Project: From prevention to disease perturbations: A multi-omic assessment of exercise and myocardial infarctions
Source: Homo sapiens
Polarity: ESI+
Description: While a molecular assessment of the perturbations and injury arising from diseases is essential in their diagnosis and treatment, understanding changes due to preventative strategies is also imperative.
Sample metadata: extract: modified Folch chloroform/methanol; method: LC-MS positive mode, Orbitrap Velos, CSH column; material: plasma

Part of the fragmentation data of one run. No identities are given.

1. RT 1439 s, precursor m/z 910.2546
149.045 624
221.084 999
281.051 654
283.049 481
341.017 639
342.018 547
343.015 874
355.070 526
356.071 532
357.067 915

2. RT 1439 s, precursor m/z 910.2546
343.037 224
355.076 335
356.056 360
357.068 485
358.056 193
429.083 490
430.090 599
431.069 999
432.085 516
433.084 269

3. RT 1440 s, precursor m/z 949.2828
529.264 999
672.193 420
778.757 525
837.661 541
850.615 483
904.768 420
909.359 994
920.432 486
932.978 776
934.695 868

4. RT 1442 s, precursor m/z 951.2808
535.016 194
730.051 279
863.082 999
863.985 298
892.607 189
920.835 341
922.724 214
933.937 717
934.725 178
936.745 339

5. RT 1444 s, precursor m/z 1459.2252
1234.146 213
1247.075 158
1248.121 338
1321.059 180
1322.097 471
1335.200 428
1336.183 999
1352.066 235
1408.998 201
1410.063 461

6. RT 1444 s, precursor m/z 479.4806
387.394 47
405.389 164
425.409 999

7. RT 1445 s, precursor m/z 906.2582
149.045 360
221.084 805
225.043 252
281.051 628
285.009 224
299.061 267
341.017 989
355.070 999
359.028 402
429.088 310

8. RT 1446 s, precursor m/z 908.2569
149.045 565
221.084 999
281.051 704
341.017 973
342.018 449
343.015 520
355.070 947
356.070 514
357.067 511
359.028 433

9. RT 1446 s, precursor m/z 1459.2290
1235.985 228
1250.047 305
1323.177 248
1324.043 538
1337.250 395
1338.106 999
1354.082 231
1410.981 282
1412.146 646
1427.500 151

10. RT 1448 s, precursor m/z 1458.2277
1159.033 93
1232.985 267
1247.015 299
1261.106 99
1321.002 535
1335.010 999
1350.999 302
1409.003 569
1423.096 133
1424.925 151

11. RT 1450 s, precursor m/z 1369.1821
1174.145 41
1248.218 232
1335.486 205
1336.203 999
1352.215 45

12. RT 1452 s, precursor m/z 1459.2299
1235.038 230
1249.168 423
1322.173 192
1323.097 609
1336.287 325
1337.145 999
1353.105 277
1410.074 190
1411.208 510
1425.083 313

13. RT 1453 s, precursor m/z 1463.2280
1238.107 254
1252.114 271
1325.125 389
1326.083 516
1338.097 212
1339.141 434
1340.087 999
1413.229 241
1414.102 520
1428.242 269

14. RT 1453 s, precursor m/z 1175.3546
190.799 66
207.069 126
234.910 67
237.079 999
238.081 178
239.077 141
311.095 115
924.985 81
981.802 66
1055.811 80

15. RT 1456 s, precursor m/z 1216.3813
757.155 291
950.933 547
1025.154 452
1055.107 401
1129.386 999
1164.777 289
1173.957 349
1184.759 493
1198.774 526
1199.874 403

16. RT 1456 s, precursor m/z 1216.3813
758.210 305
800.455 251
966.146 477
1013.687 279
1127.864 380
1142.498 507
1157.111 391
1177.850 337
1181.236 999
1198.760 900

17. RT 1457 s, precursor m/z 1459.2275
1234.098 311
1247.205 219
1248.062 419
1321.174 224
1322.097 619
1335.455 428
1336.172 999
1352.180 275
1410.072 473
1424.095 591

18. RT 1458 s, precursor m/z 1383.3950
341.055 91
355.128 357
356.010 82
429.194 401
430.027 140
431.131 145
503.119 184
1333.760 172
1335.053 999
1349.388 229

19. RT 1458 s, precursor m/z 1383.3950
342.001 185
355.074 480
429.100 331
430.105 271
445.122 146
503.157 195
1332.163 163
1333.736 999
1334.468 419
1348.408 255

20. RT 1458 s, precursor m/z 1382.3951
325.037 126
341.047 288
355.003 819
428.993 810
445.133 121
503.131 425
1316.372 159
1332.437 615
1333.288 999
1347.287 242

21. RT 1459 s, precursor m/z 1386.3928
343.067 87
356.152 136
357.217 171
429.023 199
431.065 171
432.021 92
1334.263 84
1335.924 186
1337.025 999
1350.530 81

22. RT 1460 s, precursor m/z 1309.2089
1100.970 72
1115.049 45
1188.239 61
1189.047 256
1276.983 999
1293.090 107

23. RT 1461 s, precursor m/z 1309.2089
1100.052 111
1114.176 75
1187.316 82
1188.141 382
1275.544 359
1276.235 999
1291.471 43
1292.196 121

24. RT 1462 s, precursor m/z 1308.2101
1099.073 143
1113.094 92
1186.444 54
1187.134 466
1274.583 209
1275.216 999
1291.098 194

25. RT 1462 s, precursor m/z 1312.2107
1102.974 88
1117.158 40
1189.988 77
1191.024 363
1277.648 52
1278.995 999
1295.061 151

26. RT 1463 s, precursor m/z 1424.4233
1087.006 135
1138.398 109
1173.264 140
1175.324 200
1249.055 549
1263.200 317
1336.653 232
1337.335 999
1367.012 230
1408.435 242

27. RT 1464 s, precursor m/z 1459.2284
1248.112 130
1249.071 320
1322.244 125
1323.092 326
1336.244 291
1337.083 999
1352.453 143
1353.166 310
1411.086 305
1425.161 390

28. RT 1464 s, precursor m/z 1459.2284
1160.081 131
1233.990 142
1247.244 143
1248.124 368
1322.052 280
1335.051 261
1336.071 999
1352.109 297
1410.001 280
1424.179 383

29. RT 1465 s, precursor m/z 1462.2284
1237.056 192
1250.975 259
1324.942 408
1338.149 438
1339.055 999
1355.085 329
1412.022 200
1413.037 403
1426.049 274
1427.075 397

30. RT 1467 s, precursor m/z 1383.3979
355.065 504
356.055 269
429.073 271
430.283 285
503.141 237
1101.041 197
1295.984 500
1333.642 273
1334.998 999
1349.218 334

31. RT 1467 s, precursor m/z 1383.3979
355.180 409
429.096 314
503.130 244
1100.028 267
1207.034 180
1293.872 194
1295.120 619
1333.125 430
1334.159 999
1348.592 149

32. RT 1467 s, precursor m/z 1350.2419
613.556 443
1054.399 386
1187.880 333
1261.067 771
1262.229 978
1301.279 689
1306.643 316
1331.385 344
1332.409 999
1333.226 547

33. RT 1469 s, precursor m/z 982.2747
281.053 823
282.049 338
340.997 341
355.067 514
429.070 999
430.060 693
431.030 390
503.077 663
504.084 625
505.083 400

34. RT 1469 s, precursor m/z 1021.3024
711.421 296
727.247 263
851.898 428
936.072 457
936.870 394
958.620 352
961.394 275
984.759 186
996.512 258
1019.772 999

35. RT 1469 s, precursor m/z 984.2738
149.045 769
221.084 999
281.051 907
282.051 531
283.048 669
341.017 625
342.018 535
343.015 691
355.070 517
357.067 569

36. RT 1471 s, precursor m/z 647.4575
147.117 17
189.164 14
291.115 14
347.177 72
385.230 22
403.240 17
441.292 170
442.295 29
591.397 42
647.459 999

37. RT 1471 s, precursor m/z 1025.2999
341.930 303
576.777 330
740.732 392
836.689 352
851.768 369
863.021 311
882.754 616
937.004 999
938.094 983
981.029 333

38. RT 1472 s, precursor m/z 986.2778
149.045 899
221.084 901
223.081 680
281.051 842
282.052 620
283.048 999
342.018 499
343.016 958
344.016 563
357.068 772

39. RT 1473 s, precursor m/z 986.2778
281.039 549
283.008 690
357.036 474
430.093 549
431.060 999
432.070 826
433.037 546
505.122 665
506.092 729
507.075 533

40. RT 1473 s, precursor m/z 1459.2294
1249.147 310
1263.164 187
1323.137 273
1336.539 349
1337.215 999
1353.103 274
1411.364 144
1424.477 275
1425.240 570
1427.216 136

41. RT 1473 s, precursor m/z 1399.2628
1175.012 197
1188.163 157
1189.103 423
1263.100 339
1276.653 672
1277.270 999
1293.209 322
1351.165 410
1365.245 291
1367.180 146

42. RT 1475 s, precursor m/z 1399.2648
1100.054 153
1174.162 150
1187.380 138
1188.213 330
1262.157 262
1275.387 408
1276.198 999
1292.180 322
1350.382 279
1364.299 226

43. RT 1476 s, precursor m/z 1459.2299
1247.059 261
1248.095 452
1322.123 246
1335.150 578
1336.146 999
1351.071 199
1409.102 428
1410.204 207
1423.179 579
1424.295 603

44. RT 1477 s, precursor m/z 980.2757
147.066 277
149.045 480
221.084 784
225.043 351
281.051 999
299.062 415
341.018 921
355.070 689
359.029 396
415.037 360

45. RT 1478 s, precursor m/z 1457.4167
355.096 321
429.114 256
430.098 326
503.154 186
1334.630 252
1335.290 461
1408.310 847
1409.339 999
1422.453 140
1423.408 365

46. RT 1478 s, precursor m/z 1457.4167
340.999 150
355.158 429
429.016 418
430.137 291
503.175 182
504.133 125
1369.060 143
1407.177 420
1408.193 999
1422.587 287

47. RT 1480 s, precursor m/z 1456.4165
325.058 119
340.956 312
355.097 740
429.030 970
503.154 499
1405.402 240
1406.532 706
1407.261 999
1420.203 127
1421.179 519

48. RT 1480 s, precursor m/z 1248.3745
977.175 101
1198.435 210
1199.307 999

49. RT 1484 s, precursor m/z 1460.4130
355.115 118
429.250 182
1248.934 249
1335.839 178
1337.028 999
1352.027 168
1353.078 589
1410.614 483
1411.330 370
1425.292 298

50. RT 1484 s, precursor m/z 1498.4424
1321.938 229
1322.599 237
1336.148 161
1410.154 999
1411.221 185
1412.911 270
1438.197 624
1451.010 191
1461.895 184
1479.260 450

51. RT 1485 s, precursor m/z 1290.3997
1113.171 550
1187.084 715
1201.094 312
1231.747 323
1236.797 267
1245.355 346
1250.623 386
1265.680 276
1273.073 469
1275.107 999

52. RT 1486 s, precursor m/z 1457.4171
341.004 162
355.144 209
503.070 128
1247.120 220
1335.072 999
1350.423 119
1351.159 226
1408.549 368
1409.351 429
1423.340 221

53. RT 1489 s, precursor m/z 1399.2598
1175.109 85
1188.365 140
1189.246 310
1263.014 120
1275.625 76
1276.423 267
1277.175 999
1293.111 370
1351.177 108
1365.301 119

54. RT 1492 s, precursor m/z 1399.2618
1100.094 60
1187.094 71
1188.049 342
1261.958 162
1275.412 332
1276.202 999
1292.089 361
1310.750 218
1350.091 135
1363.997 499

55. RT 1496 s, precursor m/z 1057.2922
280.987 454
282.038 290
355.050 999
356.042 540
357.037 574
429.160 367
430.059 348
431.041 375
504.099 297
505.085 417

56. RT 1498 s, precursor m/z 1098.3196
1038.776 276
1045.650 302
1051.524 427
1054.784 242
1056.989 243
1063.409 401
1065.449 325
1075.285 999
1079.622 297
1080.731 366

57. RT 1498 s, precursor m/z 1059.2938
281.030 386
283.045 458
355.076 899
356.105 761
357.075 999
358.076 511
431.159 502
432.086 403
505.089 367
1042.157 447

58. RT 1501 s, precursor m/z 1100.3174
878.051 380
882.762 236
1012.103 224
1054.655 388
1055.718 291
1074.932 999
1082.856 438
1089.611 498
1093.589 326
1098.516 299

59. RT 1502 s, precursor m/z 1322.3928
1051.255 118
1272.419 227
1273.300 999

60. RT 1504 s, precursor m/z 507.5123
415.453 43
433.490 194
453.509 999
507.515 218
